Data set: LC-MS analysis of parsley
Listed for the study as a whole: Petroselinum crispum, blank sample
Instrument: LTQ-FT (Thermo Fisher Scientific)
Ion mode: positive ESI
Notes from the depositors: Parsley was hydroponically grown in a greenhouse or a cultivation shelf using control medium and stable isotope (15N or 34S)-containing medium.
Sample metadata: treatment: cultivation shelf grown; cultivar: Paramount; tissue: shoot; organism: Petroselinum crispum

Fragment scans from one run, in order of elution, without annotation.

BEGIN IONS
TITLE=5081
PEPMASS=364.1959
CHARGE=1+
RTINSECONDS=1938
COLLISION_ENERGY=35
121.1034 169
139.1080 223
149.1008 55
166.9682 999
185.0188 786
310.9730 50
329.1773 41
345.3477 75
346.3354 112
347.2113 104
END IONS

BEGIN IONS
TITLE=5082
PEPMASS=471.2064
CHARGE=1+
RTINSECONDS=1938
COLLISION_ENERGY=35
162.9332 173
177.0563 170
291.2276 140
294.8330 345
308.1125 103
309.1403 130
321.1432 395
339.2050 999
453.1931 248
462.0978 99
END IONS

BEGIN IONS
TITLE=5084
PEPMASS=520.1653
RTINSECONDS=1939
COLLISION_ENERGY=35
147.0023 232
163.0120 166
165.0454 335
309.0982 571
320.9082 999
323.0652 526
338.8124 785
484.7824 636
501.7227 185
502.5745 362
END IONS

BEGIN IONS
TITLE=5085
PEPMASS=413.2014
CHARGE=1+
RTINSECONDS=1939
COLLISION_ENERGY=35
251.2036 283
267.1195 187
281.1585 999
309.2124 101
395.1574 250
END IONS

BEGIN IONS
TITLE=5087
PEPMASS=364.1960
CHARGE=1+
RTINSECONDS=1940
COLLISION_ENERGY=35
120.9493 165
139.0746 250
148.9774 63
167.0047 999
184.9702 714
311.1422 70
329.0660 81
345.1748 86
346.1615 142
347.1241 189
END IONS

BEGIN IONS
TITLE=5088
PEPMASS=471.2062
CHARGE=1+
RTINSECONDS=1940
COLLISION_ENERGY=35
162.9562 268
176.9353 200
294.9069 333
308.2504 154
309.2077 144
320.2331 137
320.8771 567
339.1493 999
452.2768 118
453.1983 317
END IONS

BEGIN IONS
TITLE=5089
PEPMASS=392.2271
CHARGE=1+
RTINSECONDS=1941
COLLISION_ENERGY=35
121.0329 138
138.9940 294
148.9236 394
167.0293 999
185.1243 198
245.1805 258
347.2499 228
348.3376 414
373.4438 144
374.2924 311
END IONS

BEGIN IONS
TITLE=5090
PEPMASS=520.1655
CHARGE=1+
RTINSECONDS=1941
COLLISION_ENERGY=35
147.0342 111
162.9774 153
165.1021 141
302.9028 98
308.9775 465
320.7792 999
323.1407 379
338.9287 580
484.2108 151
484.9754 253
END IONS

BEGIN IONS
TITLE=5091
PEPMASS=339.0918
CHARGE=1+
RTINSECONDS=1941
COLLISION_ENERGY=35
177.0533 106
321.0760 999
END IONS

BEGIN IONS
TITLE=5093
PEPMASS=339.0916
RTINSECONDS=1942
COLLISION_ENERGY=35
177.0245 118
303.2633 67
321.0342 999
END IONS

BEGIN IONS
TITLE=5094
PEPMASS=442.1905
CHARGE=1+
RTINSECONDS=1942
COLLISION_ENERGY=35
320.1944 83
320.9789 396
338.8407 999
424.2338 43
END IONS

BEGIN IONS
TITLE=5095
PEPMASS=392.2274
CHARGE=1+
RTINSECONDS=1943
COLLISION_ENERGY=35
121.0261 153
139.0902 224
148.9759 792
167.0854 999
185.0337 204
230.0688 178
245.1234 365
348.2499 467
374.2303 748
383.4589 203
END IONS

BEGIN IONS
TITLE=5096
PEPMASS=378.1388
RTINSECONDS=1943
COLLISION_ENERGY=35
199.0438 433
230.1542 293
231.2573 382
274.7623 291
275.9836 370
333.1727 463
334.2217 603
359.3130 552
359.9990 723
360.7966 999
END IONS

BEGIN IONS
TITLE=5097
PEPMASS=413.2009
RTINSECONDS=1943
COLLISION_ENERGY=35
281.1207 999
END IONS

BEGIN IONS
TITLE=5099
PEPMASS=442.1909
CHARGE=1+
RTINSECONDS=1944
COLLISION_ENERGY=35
320.0981 74
320.9802 383
338.8212 999
374.0670 44
END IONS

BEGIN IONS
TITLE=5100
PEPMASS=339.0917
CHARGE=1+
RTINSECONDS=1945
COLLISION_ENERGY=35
140.9947 45
158.8864 67
176.9943 158
302.9347 108
321.0176 999
END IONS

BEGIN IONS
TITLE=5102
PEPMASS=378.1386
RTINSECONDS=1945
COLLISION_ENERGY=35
199.0988 246
230.1089 227
245.0906 156
332.3930 270
333.2253 850
334.2290 403
358.6977 148
360.2661 999
361.0371 499
369.0714 252
END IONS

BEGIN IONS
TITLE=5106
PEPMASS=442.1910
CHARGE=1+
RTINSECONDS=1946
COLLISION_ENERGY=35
320.1805 85
320.9226 409
338.9091 999
423.2475 44
END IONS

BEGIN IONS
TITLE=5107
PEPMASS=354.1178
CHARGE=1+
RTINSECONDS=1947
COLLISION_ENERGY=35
174.0149 322
192.0117 999
335.1980 48
336.1658 267
END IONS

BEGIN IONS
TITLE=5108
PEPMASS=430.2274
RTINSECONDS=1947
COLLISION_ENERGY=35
205.0536 138
223.1364 120
268.1392 126
280.7807 678
338.9106 177
411.4730 193
412.2844 467
412.9535 999
421.0815 250
421.9912 114
END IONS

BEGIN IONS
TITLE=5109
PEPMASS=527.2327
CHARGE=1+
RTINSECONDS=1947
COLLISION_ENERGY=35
349.3209 271
350.8470 300
365.1360 709
481.1804 358
483.4660 305
495.0993 345
508.6956 929
509.4052 999
515.4734 519
517.7869 282
END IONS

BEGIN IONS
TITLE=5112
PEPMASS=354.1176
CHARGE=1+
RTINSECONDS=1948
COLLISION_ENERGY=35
174.0279 338
192.0241 999
335.1447 56
336.1866 248
END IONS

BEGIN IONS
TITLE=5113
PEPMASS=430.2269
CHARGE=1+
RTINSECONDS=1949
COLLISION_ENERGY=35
223.0630 80
268.0700 129
280.2496 160
280.9670 515
338.7047 68
384.2719 139
389.1530 97
394.3166 115
412.6612 999
421.5119 195
END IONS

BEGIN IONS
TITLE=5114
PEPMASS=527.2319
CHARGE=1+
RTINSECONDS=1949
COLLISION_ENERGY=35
171.1098 109
350.3290 163
351.0660 163
365.2977 286
389.2657 146
469.4424 139
480.9307 379
490.5880 140
493.0941 186
509.1765 999
END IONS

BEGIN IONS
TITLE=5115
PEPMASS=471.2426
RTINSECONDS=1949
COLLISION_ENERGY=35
162.8691 176
177.0712 225
291.1407 211
294.2864 150
294.9794 291
308.9904 141
320.8419 927
339.1259 999
452.3974 107
453.1811 149
END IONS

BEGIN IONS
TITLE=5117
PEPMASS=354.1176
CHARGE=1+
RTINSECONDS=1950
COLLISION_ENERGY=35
173.9942 326
192.0169 999
336.0723 274
END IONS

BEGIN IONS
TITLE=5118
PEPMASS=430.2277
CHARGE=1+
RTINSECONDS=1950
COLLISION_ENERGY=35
223.1470 121
268.2695 99
280.9188 533
315.1720 47
338.7433 54
394.8065 42
411.3386 103
412.6996 999
421.2912 210
421.9239 122
END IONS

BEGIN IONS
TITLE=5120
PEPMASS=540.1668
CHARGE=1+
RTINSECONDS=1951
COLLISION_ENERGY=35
177.1236 82
248.9935 498
303.0786 96
341.0610 279
411.1506 104
470.2421 684
503.9857 130
506.1827 160
521.6430 170
522.2711 999
END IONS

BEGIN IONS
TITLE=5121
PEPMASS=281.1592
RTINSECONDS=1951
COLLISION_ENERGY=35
119.9489 201
135.9859 300
161.9879 999
END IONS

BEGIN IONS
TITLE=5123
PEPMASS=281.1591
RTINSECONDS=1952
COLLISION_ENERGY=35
120.0435 222
136.0579 314
161.9984 999
END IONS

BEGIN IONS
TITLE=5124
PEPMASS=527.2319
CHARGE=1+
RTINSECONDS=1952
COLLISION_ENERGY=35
351.1105 350
365.1699 600
389.0638 143
394.4383 146
480.9927 228
494.9255 218
509.3812 999
511.2770 582
512.0873 349
517.9079 140
END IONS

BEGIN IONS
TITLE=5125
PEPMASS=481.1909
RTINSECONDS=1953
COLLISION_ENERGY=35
248.2011 72
265.7743 87
312.1516 75
333.1175 108
339.0442 125
377.2021 223
378.4267 114
395.0887 999
396.2966 258
463.2728 689
END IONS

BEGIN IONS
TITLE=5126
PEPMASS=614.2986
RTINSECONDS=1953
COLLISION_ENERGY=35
272.1685 398
289.3045 632
539.2088 361
546.3736 597
548.6916 999
573.1140 320
587.0263 548
595.3588 460
596.4440 715
597.1923 495
END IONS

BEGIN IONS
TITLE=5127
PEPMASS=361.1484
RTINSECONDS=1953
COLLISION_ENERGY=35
199.0946 157
268.0991 73
275.1035 59
307.1516 68
314.0594 48
317.2255 999
325.1094 47
342.3945 75
343.1609 202
END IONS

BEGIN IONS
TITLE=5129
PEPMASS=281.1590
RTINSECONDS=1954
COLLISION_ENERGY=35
119.9472 224
136.0666 319
162.0046 999
263.1510 54
END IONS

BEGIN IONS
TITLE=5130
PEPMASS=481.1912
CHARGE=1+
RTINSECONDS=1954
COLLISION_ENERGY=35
377.3323 443
378.3381 334
395.1230 999
396.2194 549
433.4820 169
435.0205 150
435.9705 147
463.2979 912
468.9474 151
471.5302 235
END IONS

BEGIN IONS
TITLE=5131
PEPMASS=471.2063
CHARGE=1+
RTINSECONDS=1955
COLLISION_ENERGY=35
295.2391 222
320.8932 403
321.9357 420
338.9352 799
340.0444 856
428.3684 241
429.4866 346
453.5168 287
454.2138 999
455.3031 251
END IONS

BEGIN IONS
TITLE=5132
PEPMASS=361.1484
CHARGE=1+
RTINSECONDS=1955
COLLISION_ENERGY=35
198.2008 49
199.0368 213
227.1210 50
268.0724 111
275.1707 62
307.0924 98
314.1975 56
317.1112 999
325.1063 64
343.1555 322
END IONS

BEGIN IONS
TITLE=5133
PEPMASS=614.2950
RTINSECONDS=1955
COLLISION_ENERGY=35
272.2521 554
452.4115 360
528.8251 466
557.6609 368
561.4975 392
567.9042 518
576.1697 375
595.5367 999
596.3311 885
606.3665 494
END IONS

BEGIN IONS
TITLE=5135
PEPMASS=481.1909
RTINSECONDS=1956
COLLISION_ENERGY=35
312.0058 151
377.2253 375
395.1595 926
396.2192 249
401.2877 138
410.2564 131
445.5179 169
459.0798 128
462.0413 150
463.2563 999
END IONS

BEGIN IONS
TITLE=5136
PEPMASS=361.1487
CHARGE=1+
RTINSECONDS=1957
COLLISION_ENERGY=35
198.0210 54
199.1256 214
227.0007 66
268.1180 148
275.1543 55
307.1026 78
317.2210 999
342.3748 95
343.2574 383
344.2810 56
END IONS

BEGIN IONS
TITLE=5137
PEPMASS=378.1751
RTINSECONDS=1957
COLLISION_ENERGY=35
216.2021 188
230.2557 122
287.7839 108
319.9754 279
332.3983 289
334.1606 337
342.3024 134
360.0950 999
361.0148 616
369.6746 140
END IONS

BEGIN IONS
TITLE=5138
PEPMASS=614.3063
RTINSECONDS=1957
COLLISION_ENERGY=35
272.1172 807
438.1322 289
452.3391 712
480.1107 448
496.3057 276
529.6589 264
535.5482 726
556.0338 296
582.8205 534
596.2331 999
END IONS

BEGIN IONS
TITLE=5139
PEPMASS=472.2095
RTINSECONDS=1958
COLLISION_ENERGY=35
176.9950 279
295.2605 413
309.1587 229
321.0862 310
321.9676 559
339.1393 836
340.0635 999
429.2989 705
453.3900 342
454.4411 557
END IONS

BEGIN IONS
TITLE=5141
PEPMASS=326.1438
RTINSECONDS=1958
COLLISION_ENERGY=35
231.0396 210
249.1240 84
268.1812 125
269.1786 353
270.2985 47
273.0952 145
290.8809 999
END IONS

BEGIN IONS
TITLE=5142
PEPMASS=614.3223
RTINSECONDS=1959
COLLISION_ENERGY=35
213.2127 132
272.0351 507
451.8194 194
491.5689 140
496.0882 132
529.1293 206
532.7645 196
540.6074 207
553.9019 174
596.1503 999
END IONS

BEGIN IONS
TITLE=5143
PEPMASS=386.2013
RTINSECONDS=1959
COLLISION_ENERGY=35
179.1002 405
236.8918 287
254.2414 90
257.2696 86
258.9470 98
294.8879 999
340.3448 229
340.9879 111
351.2477 79
377.0212 155
END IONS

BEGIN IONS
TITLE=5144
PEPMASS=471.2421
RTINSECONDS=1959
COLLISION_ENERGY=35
163.0325 111
176.9626 151
291.1119 112
294.9513 235
320.3067 128
320.9245 464
338.3038 105
338.9923 999
452.6669 133
453.3766 150
END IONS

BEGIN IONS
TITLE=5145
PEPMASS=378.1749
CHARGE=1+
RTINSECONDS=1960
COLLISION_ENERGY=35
216.2214 223
244.9343 110
276.2715 104
332.2412 421
334.0680 234
341.2856 101
342.2402 191
360.2962 999
361.3327 231
369.0704 302
END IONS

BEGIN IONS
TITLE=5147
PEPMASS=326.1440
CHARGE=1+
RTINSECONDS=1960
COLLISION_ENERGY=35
230.9247 186
249.0606 102
269.1877 130
272.9810 145
290.8462 999
END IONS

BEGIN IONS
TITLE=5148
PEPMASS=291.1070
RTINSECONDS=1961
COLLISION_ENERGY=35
127.0372 148
169.0936 101
213.0493 105
217.0190 141
230.9040 278
244.8785 193
247.0952 168
255.1495 77
263.1172 79
273.1512 999
END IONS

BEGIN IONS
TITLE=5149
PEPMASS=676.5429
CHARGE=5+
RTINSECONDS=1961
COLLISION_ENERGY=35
623.6384 376
627.2130 872
650.3120 571
653.8187 999
666.4254 232
751.6424 398
755.6824 465
756.3176 315
783.9613 251
919.8781 356
END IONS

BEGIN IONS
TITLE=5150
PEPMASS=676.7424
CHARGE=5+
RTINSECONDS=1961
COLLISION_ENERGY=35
623.8433 383
627.1946 871
650.4661 593
653.8304 999
752.0182 200
755.7546 605
756.4305 231
788.1525 218
838.3122 187
920.4245 307
END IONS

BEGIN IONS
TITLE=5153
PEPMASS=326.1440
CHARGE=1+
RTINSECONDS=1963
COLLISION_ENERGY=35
230.9807 187
248.8624 134
273.0424 157
290.8585 999
END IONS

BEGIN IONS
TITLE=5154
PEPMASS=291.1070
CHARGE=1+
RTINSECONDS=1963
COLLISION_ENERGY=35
127.0529 266
168.1559 108
204.1393 105
231.0460 593
245.2195 157
247.1349 97
261.0266 115
272.0560 226
273.1019 999
282.2175 130
END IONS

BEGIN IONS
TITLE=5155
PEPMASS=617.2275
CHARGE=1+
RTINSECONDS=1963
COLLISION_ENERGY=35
466.1602 336
551.7972 369
565.5115 557
572.8115 394
580.2641 350
598.3083 865
599.1895 999
600.1041 359
604.7231 352
608.1946 567
END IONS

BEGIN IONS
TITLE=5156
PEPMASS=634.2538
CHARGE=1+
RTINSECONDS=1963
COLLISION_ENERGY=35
501.4518 59
502.4124 112
528.3266 86
565.1571 64
567.9736 98
568.7034 68
587.6645 999
588.3749 303
615.8361 150
616.4896 64
END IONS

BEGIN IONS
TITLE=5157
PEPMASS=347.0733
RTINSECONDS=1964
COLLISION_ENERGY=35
149.1041 85
185.0935 133
258.0422 75
301.0713 153
303.1605 464
310.2407 100
311.2905 191
317.0184 162
328.1887 208
329.2149 999
END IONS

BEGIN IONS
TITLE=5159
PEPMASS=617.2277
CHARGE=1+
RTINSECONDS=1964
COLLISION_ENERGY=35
360.2775 413
484.0784 490
487.2642 508
504.4172 538
517.6843 423
527.3323 429
556.6974 619
572.6263 467
598.3734 611
599.1848 999
END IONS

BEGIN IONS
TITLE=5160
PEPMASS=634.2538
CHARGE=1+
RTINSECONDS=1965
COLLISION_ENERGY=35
501.5333 208
502.3227 116
528.3255 77
560.3281 167
587.5984 999
588.2644 372
589.2292 85
618.5593 84
621.5301 153
623.6141 129
END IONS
